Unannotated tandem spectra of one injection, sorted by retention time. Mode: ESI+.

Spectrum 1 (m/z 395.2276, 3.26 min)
large (> 10 %): [133.0889, 143.1179, 144.0861, 193.0946, 209.1099, 210.1241, 211.1494, 221.1314, 225.0848, 247.0699, 250.1701, 258.0729, 265.1698, 288.0996, 292.0278, 312.0714, 323.2401, 333.2815, 348.1133, 350.0765, 351.1683, 353.1851, 355.1089, 357.1794, 359.2132, 367.1891, 368.1697, 372.1133, 379.2569, 384.2365, 384.7411, 392.2211, 392.7455, 393.1466, 393.1834, 393.2151]

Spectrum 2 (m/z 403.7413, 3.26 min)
large (> 10 %): [108.8499, 133.0867, 136.9948, 171.1468, 177.1157, 179.0676, 202.1188, 219.1001, 221.1374, 222.1387, 223.0740, 233.0887, 243.1660, 244.0667, 247.1669, 254.1424, 265.1611, 287.1883, 309.6889, 332.1562, 358.1127, 359.1491, 362.2294, 368.9418, 369.1823, 380.7582, 384.2339, 387.2160, 392.7415, 395.2267, 395.7367, 396.2594, 401.1208, 401.2706, 402.1241, 403.7420]

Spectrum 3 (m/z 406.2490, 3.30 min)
large (> 10 %): [103.0613, 106.8616, 113.9429, 133.0874, 155.1029, 157.0620, 173.0628, 177.1119, 181.0434, 189.0534, 190.1138, 193.8805, 195.0850, 205.0858, 218.0905, 221.1363, 224.9860, 243.1507, 251.0865, 251.1149, 253.0486, 253.0835, 266.1652, 299.0853, 305.1316, 313.2216, 323.1431, 347.1258, 347.1851, 353.1995, 361.1653, 364.1783, 372.0590, 378.1177, 385.1865, 387.9167]

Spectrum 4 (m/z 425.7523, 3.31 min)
large (> 10 %): [132.0988, 133.0841, 145.1341, 155.0705, 176.0971, 177.1100, 179.0726, 181.0461, 186.0961, 210.1093, 221.1396, 232.1373, 233.0721, 244.0539, 257.0755, 258.1455, 260.7901, 276.1400, 320.0489, 320.6722, 331.1047, 387.1971, 393.2577, 406.1321, 406.7374, 409.2261, 410.1324, 415.2640, 415.7657, 417.2383, 417.7423, 418.7536, 423.1837, 423.2183, 423.2984, 424.2318]

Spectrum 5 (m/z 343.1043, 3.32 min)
large (> 10 %): [95.8717, 105.0668, 131.0465, 133.0796, 137.0599, 146.0394, 150.0443, 181.0504, 183.1166, 193.1691, 204.2574, 209.1499, 211.1665, 214.1411, 221.1578, 240.9890, 251.0646, 253.0677, 259.0225, 267.0557, 267.0915, 267.1533, 278.1345, 283.1184, 292.0683, 293.1747, 295.1239, 300.8191, 317.1080, 323.1969, 325.0851, 327.1598, 329.1920, 341.1436, 341.1903, 341.2520]

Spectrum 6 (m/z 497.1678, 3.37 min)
large (> 10 %): [83.9340, 110.0365, 115.0055, 125.0611, 151.0385, 152.0451, 154.0563, 162.0670, 169.0501, 169.0804, 170.0557, 177.1207, 185.0854, 223.0678, 226.0649, 229.0429, 253.0669, 256.2593, 259.1794, 269.1313, 279.1244, 297.1429, 298.1507, 313.0879, 313.9512, 314.0922, 317.1717, 326.1515, 328.0844, 406.0681, 456.0710, 463.3074, 471.4689, 476.6816, 489.2595, 495.2549]

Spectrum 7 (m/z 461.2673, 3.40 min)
large (> 10 %): [78.0973, 124.0816, 133.0841, 144.0782, 145.0767, 155.0882, 177.1104, 182.9416, 187.0994, 190.0646, 197.7683, 210.1123, 221.1416, 232.1336, 237.0785, 239.2406, 240.1464, 243.1476, 254.1395, 265.1729, 268.1040, 281.3532, 289.1068, 300.2121, 317.7037, 339.1195, 353.2072, 372.1207, 417.2363, 422.2267, 450.2728, 450.7830, 451.2786, 458.7916, 459.2927, 461.2658]

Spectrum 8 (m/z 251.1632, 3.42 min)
large (> 10 %): [120.0777, 131.0921, 135.0035, 135.0798, 138.0543, 155.0659, 163.0745, 173.1180, 204.1723, 233.0238, 233.1058, 243.0914, 249.1104, 249.1481, 249.1701, 249.2392, 251.1618]
small (≤ 10 %): [137.8580, 139.9383, 149.0879, 149.1656, 155.8040, 159.9133, 211.0886, 217.1161]

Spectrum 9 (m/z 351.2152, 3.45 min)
large (> 10 %): [110.9757, 129.0741, 135.1004, 179.9765, 181.0540, 184.1276, 197.0690, 197.9640, 206.0759, 217.1246, 230.0497, 235.0907, 245.1431, 259.0863, 293.1337, 296.1943, 305.1210, 325.1350, 326.1010, 328.3545, 331.0357, 333.2022, 349.1270, 349.1683, 349.1927, 349.2426, 351.2141]
small (≤ 10 %): [110.0677, 220.0521, 270.0362, 290.2106, 295.1370, 349.0935]

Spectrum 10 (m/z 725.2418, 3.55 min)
large (> 10 %): [101.0549, 129.1058, 135.0473, 163.0336, 177.1074, 182.0462, 191.0781, 209.0462, 212.0465, 223.0737, 225.1233, 235.0206, 243.1346, 246.1164, 247.0633, 253.0708, 254.1229, 273.1191, 297.0822, 323.0966, 323.1502, 404.7376, 450.1573, 454.1392, 501.1721, 543.1876, 562.1816, 581.3580, 643.2173, 649.0803, 667.0395, 680.2415, 686.1245, 690.7560, 723.1848, 725.2352]

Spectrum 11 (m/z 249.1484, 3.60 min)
large (> 10 %): [120.0777, 128.9875, 133.0980, 166.9807, 177.0679, 182.9713, 188.0261, 200.0980, 202.9768, 233.1514, 247.0917, 247.1317, 249.1460]
small (≤ 10 %): [128.0634]

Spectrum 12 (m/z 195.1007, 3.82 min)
large (> 10 %): [75.1067, 101.0568, 105.0669, 106.8738, 109.0990, 130.9916, 133.1046, 145.1291, 151.1088, 153.0352, 161.0701, 166.1252, 177.0066, 193.0914, 193.1246, 195.0987]
small (≤ 10 %): [144.9638]

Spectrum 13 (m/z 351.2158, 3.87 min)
large (> 10 %): [349.1949, 351.2129]
small (≤ 10 %): [82.9467, 131.0872, 134.1720, 160.1293, 180.9762, 192.0584, 203.1067, 203.1408, 207.0739, 211.1330, 223.1001, 237.1208, 238.0503, 248.0648, 249.1537, 251.1713, 253.1432, 255.0529, 275.1615, 281.1823, 283.0977, 290.1018, 291.1603, 296.3105, 301.2017, 304.1897, 309.1559, 310.6833, 331.1548, 331.2599, 333.8874, 335.1796, 347.0214, 349.1565]

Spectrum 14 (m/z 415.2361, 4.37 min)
large (> 10 %): [95.0510, 118.0644, 125.1031, 134.0913, 149.0826, 153.0548, 154.8598, 169.1241, 177.0991, 185.7810, 208.1175, 226.0615, 233.1173, 240.8093, 243.1683, 255.1069, 261.1029, 291.1841, 324.9337, 341.2438, 352.1300, 355.0863, 359.2271, 367.2565, 377.2546, 377.2817, 382.2292, 385.1498, 397.2213, 399.2387, 406.1394, 412.3473, 413.1478, 413.2144, 413.2671, 415.2303]

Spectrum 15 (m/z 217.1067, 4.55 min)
large (> 10 %): [103.0329, 104.9507, 111.9926, 114.0724, 117.0718, 131.0030, 155.1077, 159.9834, 174.9527, 178.0938, 190.0971, 203.1352, 215.0708, 217.1057]
small (≤ 10 %): [170.0442]

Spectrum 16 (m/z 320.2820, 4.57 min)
large (> 10 %): [118.9549, 147.0535, 160.1421, 171.0996, 188.0859, 197.0746, 197.1779, 198.1236, 209.2390, 217.0806, 221.1162, 228.0469, 237.1058, 241.0969, 243.1872, 245.1245, 263.1327, 266.2495, 277.1096, 285.2552, 289.1336, 302.2680, 303.1082, 303.2675, 303.3542, 313.8346, 318.1753, 318.2676, 320.2817]

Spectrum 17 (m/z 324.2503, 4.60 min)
large (> 10 %): [112.0727, 121.1024, 130.9965, 151.0794, 165.8329, 166.0970, 183.0624, 213.0879, 218.9905, 223.0675, 235.9977, 244.1812, 244.2061, 247.2382, 252.0427, 264.1623, 264.9489, 267.2714, 273.1879, 280.0857, 283.1816, 285.2728, 286.2811, 293.2049, 302.9971, 303.2916, 305.2043, 310.1576, 321.0997, 322.1418]

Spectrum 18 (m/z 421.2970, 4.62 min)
large (> 10 %): [106.0648, 139.1059, 162.1428, 173.1333, 197.1192, 209.0490, 233.1570, 240.1214, 251.1620, 258.1357, 277.1824, 277.2089, 285.0101, 291.0960, 293.2152, 294.1292, 318.9601, 329.1627, 335.1762, 337.0990, 341.1977, 346.1769, 352.2760, 359.2350, 363.1778, 365.1965, 375.2554, 376.9265, 378.2567, 389.1520, 401.2856, 404.3491, 419.2078, 419.2436, 419.2712, 421.2917]

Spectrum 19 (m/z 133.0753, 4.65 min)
large (> 10 %): [100.9888, 105.0465, 107.0776, 112.0284, 114.9605, 115.0864, 117.0438, 133.0765]

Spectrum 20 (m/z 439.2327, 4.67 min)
large (> 10 %): [142.0149, 145.0164, 148.8713, 151.0353, 151.0745, 153.1238, 160.8277, 214.2689, 239.1539, 249.1475, 251.0452, 251.1178, 278.1838, 291.9794, 293.1197, 309.1665, 319.6890, 321.3778, 330.9377, 369.1431, 374.1804, 383.2114, 384.1313, 394.1378, 402.2267, 423.2282, 425.2819, 436.2495, 437.2117, 437.2636]
small (≤ 10 %): [204.0865, 293.8322]

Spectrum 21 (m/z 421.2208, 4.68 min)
large (> 10 %): [216.8957, 228.2030, 247.1443, 255.0975, 264.1557, 270.1046, 277.1425, 321.2245, 347.8784, 350.2021, 351.1002, 360.1860, 360.6772, 361.2027, 365.2838, 366.2848, 373.1610, 385.2204, 392.2082, 396.2345, 397.2175, 413.7145, 418.0122, 418.2238, 418.3662, 418.6960, 419.2372, 419.2697, 419.2758, 421.2205]
small (≤ 10 %): [287.8725, 335.3692, 418.8549]

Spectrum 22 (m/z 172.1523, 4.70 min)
large (> 10 %): [125.1343, 125.9504, 128.1082, 132.0002, 153.0721, 155.1051, 172.1513]

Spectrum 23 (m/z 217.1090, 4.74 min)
large (> 10 %): [129.0741, 185.0983, 201.1631, 211.2299]

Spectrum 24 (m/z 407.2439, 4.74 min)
large (> 10 %): [107.0858, 114.9819, 119.0482, 137.0667, 141.1294, 143.1033, 155.1028, 164.9167, 167.1502, 179.9524, 195.1154, 201.1180, 237.1609, 255.0658, 281.1192, 293.1777, 295.1335, 312.0461, 341.9688, 365.1546, 368.1765, 373.1112, 385.0370, 385.0955, 387.2582, 405.2249, 405.2729, 405.6707, 407.2466]

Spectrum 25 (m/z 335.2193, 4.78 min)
large (> 10 %): [95.0860, 119.0852, 123.0396, 141.0869, 179.1045, 191.1221, 197.0829, 200.9967, 211.0854, 216.9809, 218.0493, 244.9909, 264.0007, 273.0137, 279.2306, 280.1924, 299.1575, 301.0950, 302.1492, 317.2187, 319.1913, 333.2029, 335.2193]
small (≤ 10 %): [156.8326, 215.1818, 218.1580, 291.7654, 330.2107, 333.1682]

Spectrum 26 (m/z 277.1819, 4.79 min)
large (> 10 %): [105.0527, 115.0673, 139.0872, 151.1406, 171.9675, 215.1278, 227.1342, 233.1115, 233.9509, 237.1119, 259.1920, 275.1718, 277.1821]

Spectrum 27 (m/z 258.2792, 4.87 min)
large (> 10 %): [153.8882, 187.0583, 189.0560, 205.1911, 214.2486, 217.1304, 243.0009, 248.9749, 255.2291, 256.2400, 258.2813]
small (≤ 10 %): [239.1325]

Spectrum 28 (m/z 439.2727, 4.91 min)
large (> 10 %): [111.0805, 173.1307, 181.0887, 238.2408, 243.1684, 255.1420, 265.1756, 279.1539, 290.1800, 297.1745, 305.1730, 308.1561, 308.2609, 309.2645, 335.1907, 338.8844, 350.1277, 353.0159, 387.1719, 387.2581, 388.1358, 396.9995, 397.2256, 406.1317, 421.2696, 425.2614, 436.2810, 436.2927, 436.3038, 437.1877, 437.2876]
small (≤ 10 %): [309.9088]

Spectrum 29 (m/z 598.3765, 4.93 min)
large (> 10 %): [124.0791, 168.0725, 168.1112, 169.1112, 177.1125, 183.0947, 189.0477, 225.1170, 227.1250, 245.1305, 265.1450, 279.1572, 317.1712, 317.2244, 331.3795, 337.0258, 343.1620, 346.1768, 379.1589, 387.2854, 413.4757, 438.2202, 446.2726, 458.0274, 471.1140, 493.3920, 518.6562, 534.2859, 560.3610, 571.9668, 589.1324, 594.2783, 595.3336, 596.0114, 596.3081, 596.3559]

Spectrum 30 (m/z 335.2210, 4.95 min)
large (> 10 %): [129.0899, 245.7292, 263.8484, 277.1426, 333.1987, 335.2188]
small (≤ 10 %): [95.1229, 97.0619, 132.0803, 138.0423, 180.8987, 191.1385, 193.0471, 223.1002, 226.0168, 239.0432, 243.9200, 245.0807, 259.1534, 263.0185, 272.9511, 274.0207, 277.1758, 284.1906, 291.1911, 315.2780, 316.2823, 316.3142, 317.2068, 333.0409, 333.1644, 333.3097]

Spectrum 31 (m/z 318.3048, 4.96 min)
large (> 10 %): [94.1240, 95.0840, 135.1120, 149.0608, 151.0672, 151.0990, 155.1102, 161.1308, 177.0516, 183.1702, 189.1736, 202.1324, 205.0942, 207.1313, 211.0043, 235.1699, 257.1550, 257.9598, 260.9377, 264.2755, 273.1879, 280.2598, 281.2560, 283.1213, 283.3290, 298.1462, 300.2977, 302.0453, 316.2171, 316.2817, 316.3041]

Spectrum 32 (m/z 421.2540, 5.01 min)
large (> 10 %): [136.0086, 149.0899, 168.9534, 171.0135, 175.9411, 240.0935, 256.1028, 258.8683, 260.0479, 282.1376, 305.1173, 306.1680, 310.1680, 319.1164, 327.2481, 336.1860, 336.2298, 338.2471, 339.1957, 344.1876, 352.2273, 374.2305, 377.2432, 385.2906, 401.2296, 401.2654, 402.2467, 403.2447, 413.1844, 414.9094, 419.2044, 419.2335, 419.2820, 419.3274, 421.2543]

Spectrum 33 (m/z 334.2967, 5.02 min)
large (> 10 %): [98.9870, 116.0685, 121.0390, 123.0043, 139.0356, 153.0895, 167.1091, 167.9127, 187.0009, 190.0588, 194.0994, 231.1468, 245.1307, 264.9879, 270.2521, 271.1656, 273.1453, 279.7629, 280.2672, 293.9007, 296.2355, 315.1616, 315.1885, 316.2778, 317.2831, 318.2853, 318.3102, 319.2162, 325.1494, 332.0721, 332.3143, 334.2955]
small (≤ 10 %): [279.3403, 318.8288]

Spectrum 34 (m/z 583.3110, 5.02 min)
large (> 10 %): [89.0696, 124.0770, 125.0944, 135.0773, 159.0962, 206.8737, 208.0662, 210.0631, 221.1369, 233.0659, 237.0874, 255.1104, 269.2780, 274.7593, 274.9341, 327.2023, 337.2015, 363.2065, 399.2234, 400.2698, 413.1362, 423.2409, 431.2332, 446.3272, 458.2791, 466.1859, 466.2761, 492.7075, 523.1351, 526.9975, 536.2847, 580.3458, 580.4178, 581.2894, 581.3460, 583.3048]

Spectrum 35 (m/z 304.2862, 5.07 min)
large (> 10 %): [90.0584, 108.0539, 110.9275, 151.1064, 173.1046, 185.1390, 198.0760, 200.0836, 212.0960, 221.1576, 239.1418, 250.1980, 257.0850, 265.1823, 267.2994, 268.2638, 269.2029, 274.1197, 286.2744, 287.2872, 297.1747, 304.2881]
small (≤ 10 %): [107.0509, 151.0037, 159.0811, 164.0159, 182.9226, 185.8871, 238.2516, 239.2403, 239.2812, 245.0591, 257.3020, 302.2634]

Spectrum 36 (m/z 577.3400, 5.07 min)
large (> 10 %): [107.0838, 128.0745, 133.0956, 141.1248, 147.0422, 147.1018, 149.0974, 207.0885, 215.0593, 237.0752, 252.9979, 264.1624, 266.0872, 277.2323, 293.1199, 320.1918, 327.2412, 341.1928, 363.6884, 379.2407, 387.2349, 399.2314, 419.2341, 434.9980, 442.2207, 475.2963, 491.2906, 503.7503, 514.1390, 521.2025, 531.4933, 540.3525, 559.2880, 561.3748, 575.2848, 577.3360]

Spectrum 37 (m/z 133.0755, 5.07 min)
large (> 10 %): [118.0624, 133.0757]

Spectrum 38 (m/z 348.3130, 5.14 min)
large (> 10 %): [106.0729, 165.0240, 173.0939, 179.9683, 188.9546, 192.1384, 212.0867, 237.0780, 239.0492, 244.0038, 273.0759, 273.1910, 275.1979, 283.1513, 285.7223, 286.2641, 289.1490, 294.2744, 300.1527, 302.2979, 307.1507, 308.0791, 309.1419, 313.2916, 317.8839, 328.2316, 329.1625, 330.1923, 330.2357, 330.3029, 331.1911, 331.2961, 346.3041, 348.3083]
small (≤ 10 %): [279.1322]

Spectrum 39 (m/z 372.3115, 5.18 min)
large (> 10 %): [118.0472, 135.0934, 153.1288, 165.1314, 175.1555, 225.1858, 251.1651, 252.7414, 253.2174, 254.2473, 254.7830, 313.2171, 334.1386, 353.2315, 355.6982, 368.7227, 370.2299, 372.3112]
small (≤ 10 %): [136.0690, 169.0880, 231.1376, 254.2084, 255.2507, 256.8934, 268.2599, 274.2744, 285.2853, 287.9435, 296.1462, 296.9722, 309.1981, 314.8930, 315.2180, 332.0937, 342.6572, 370.2864]

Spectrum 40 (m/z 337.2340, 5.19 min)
large (> 10 %): [113.9683, 131.0076, 145.0117, 165.0698, 177.0092, 177.8575, 188.9820, 198.9563, 201.0728, 202.9906, 220.2056, 221.1486, 225.1022, 229.0818, 229.1601, 235.0844, 244.9935, 254.0719, 259.1823, 261.0567, 276.1662, 277.1360, 277.1725, 281.0624, 289.1706, 302.2701, 303.1600, 309.1246, 319.2196, 322.3562, 335.2239, 337.2290]

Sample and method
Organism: Homo sapiens
Instrument: maXis
Run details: material: skin swab; clinical group: healthy; extract: ethanol-water (1:1); method: electrospray ionization (positive), C18 reverse phase, maXis Impact
Study: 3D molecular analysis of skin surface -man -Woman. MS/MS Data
